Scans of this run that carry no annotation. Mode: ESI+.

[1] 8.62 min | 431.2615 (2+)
strong (>30%): 98.9840
medium (5-30%): 355.6811 91.9980 254.7276 117.6769 233.9281 174.7432 71.8776 103.1828 74.9992 163.8908 123.0413 88.9656 56.1660

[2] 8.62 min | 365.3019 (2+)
strong (>30%): 203.0523 185.0419
medium (5-30%): 365.3006
weak (<5%): 253.0969 57.0700 252.0880 251.0808 150.0262 149.0232 164.9199 58.0734

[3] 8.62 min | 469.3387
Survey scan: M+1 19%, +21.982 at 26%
strong (>30%): 294.3151
medium (5-30%): 312.3251 469.3372 354.9963 379.4458 89.0602 121.8415 119.1248 131.9598

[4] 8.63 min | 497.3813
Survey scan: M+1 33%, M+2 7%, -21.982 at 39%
strong (>30%): 497.3784 198.1850 248.8166 88.8216 242.4856 245.5099
medium (5-30%): 61.5698

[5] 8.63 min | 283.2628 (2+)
strong (>30%): 301.0586 57.0700
medium (5-30%): 69.0698 97.1010 285.0276 83.0854 95.0853 71.0854 135.1165 81.0697 121.1010 85.1011 247.2416 139.1118 109.1011 149.1322 163.1480 107.0851 55.0544 111.0801 97.0647 125.0955

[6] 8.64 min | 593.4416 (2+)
strong (>30%): 89.0596 133.0853
medium (5-30%): 177.1117 1056.7183 181.9052 696.8178 355.0671 1014.4489 475.7565 569.6632 325.5396 217.8525 158.5966 149.7489 111.2886

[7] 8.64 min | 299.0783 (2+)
strong (>30%): 301.0587
medium (5-30%): 285.0270 283.0490
weak (<5%): 268.9956 91.0571 227.0397 267.0160 164.9200 73.0470 105.1279 174.4388

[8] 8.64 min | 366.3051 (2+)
strong (>30%): 366.3055 204.0557 203.0520 185.0416
medium (5-30%): 186.0453 164.9198 254.0997
weak (<5%): 183.5130 312.0805 332.6551 83.8008 174.5800 121.1708

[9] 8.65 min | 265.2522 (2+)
strong (>30%): 149.0231 265.2518
medium (5-30%): 57.0700 247.2414 95.0854 69.0698 97.1010 83.0854 81.0697 109.1010 121.1010 135.1165 149.1322 67.0542 163.1479 107.0851 55.0544 111.1165 123.1164 177.1633 93.0698
weak (<5%): 71.0855

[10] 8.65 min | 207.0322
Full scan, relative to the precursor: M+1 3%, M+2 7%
strong (>30%): 60.0557 207.0320 121.1614 79.8997 63.0605

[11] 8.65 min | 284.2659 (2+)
strong (>30%): 302.0583 57.0700 69.0698 83.0854
medium (5-30%): 286.0271 71.0854 97.1010 248.2455 164.9201 95.0853 84.0887 150.1353 121.1012 58.0734 136.1198 85.1010 96.0887 122.1042 70.0730 110.1042 55.0545 107.0855

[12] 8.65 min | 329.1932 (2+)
strong (>30%): 98.9840
medium (5-30%): 164.9198 255.1197 197.0781 123.0405 176.9898 135.2767 215.4465 198.4335 56.2144 154.6136
weak (<5%): 191.5903 120.2952 62.9813 67.6794 60.3801

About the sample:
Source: Homo sapiens
MS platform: Thermo Q Exactive Orbitrap
Time: 24 hours
Method: reversed phase C18, positive mode
Material: lung cancer cells
Strain: A549
Genotype: wild type
Sample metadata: treatment: 10pc FBS and [U-13C6] glucose
Dataset: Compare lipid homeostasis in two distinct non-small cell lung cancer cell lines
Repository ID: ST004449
